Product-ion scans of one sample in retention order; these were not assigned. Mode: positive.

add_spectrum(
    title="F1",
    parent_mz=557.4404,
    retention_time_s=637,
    mz_array=[158.9628,216.9237,226.9575,270.9906,352.9119,353.8897,362.9290,396.9120,480.8412,487.8364,493.1170,554.8795,555.3730,557.4379],
    intensity_array=[7.6,7.3,8.1,7.3,11.7,7.5,6.6,6.8,8.1,6.8,7.0,6.8,8.6,100.0]
)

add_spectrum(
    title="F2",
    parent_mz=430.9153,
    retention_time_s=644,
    mz_array=[88.9494,93.9663,145.0216,158.9645,226.9086,226.9518,227.9584,228.9593,294.9392,295.9491,320.8726,362.9312,428.7327,429.3204],
    intensity_array=[7.3,6.8,6.6,24.7,7.1,100.0,15.9,8.0,18.7,6.5,7.0,7.5,8.5,15.1]
)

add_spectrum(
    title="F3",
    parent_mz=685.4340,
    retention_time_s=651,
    mz_array=[106.9481,123.9397,135.0002,201.0016,226.9526,322.6652,329.0820,515.8743,548.8239,589.4043,612.6193,621.3945,683.5070,685.4353],
    intensity_array=[7.1,9.8,7.1,7.8,8.3,7.4,7.6,7.1,8.2,8.0,6.9,7.3,8.9,100.0]
)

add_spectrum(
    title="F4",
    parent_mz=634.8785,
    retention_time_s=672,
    mz_array=[79.0239,102.0592,158.9646,226.2617,226.9521,294.9406,295.9446,362.9272,430.9132,431.9137,498.8990,599.3710,624.5240,632.4581],
    intensity_array=[12.3,9.5,52.0,9.1,100.0,35.9,8.8,55.7,66.3,10.5,24.6,8.8,8.8,12.0]
)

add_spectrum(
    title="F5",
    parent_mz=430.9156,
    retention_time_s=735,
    mz_array=[66.9839,158.9641,177.9789,226.7618,226.9526,227.9525,294.9435,295.0494,362.9134,375.8190,405.3543,428.3728,428.4140,429.3116],
    intensity_array=[6.8,32.6,7.6,5.6,100.0,8.6,11.4,7.2,6.5,7.0,5.8,8.6,8.2,8.9]
)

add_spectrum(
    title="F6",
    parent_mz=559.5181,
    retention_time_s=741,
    mz_array=[161.1813,193.0927,218.9216,226.9521,244.9363,296.2133,352.9056,430.3322,430.8939,489.8077,490.4907,557.3760,557.4325,559.5184],
    intensity_array=[11.1,9.7,11.9,33.6,9.5,8.9,10.1,8.7,9.3,10.5,9.3,12.9,18.3,100.0]
)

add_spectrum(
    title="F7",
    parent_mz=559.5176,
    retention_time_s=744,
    mz_array=[149.0135,158.9649,226.9530,270.9829,308.9887,328.8576,352.9012,362.9274,422.8922,442.1260,447.9087,555.8508,557.4308,559.5198],
    intensity_array=[7.3,12.5,16.4,12.8,7.5,6.6,9.4,6.7,6.7,7.5,6.7,6.9,12.8,100.0]
)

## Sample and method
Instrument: maXis
Preparation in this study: Compounds in DMSO at 10 mM, pooled from plate wells, analysed by LC-MS/MS on a maXis qTOF.
Run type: standard
Extract: DMSO
Material: pooled drug library compounds in DMSO
Title: FDA(Selleckchemicals) NIHcollectionIandII
Repository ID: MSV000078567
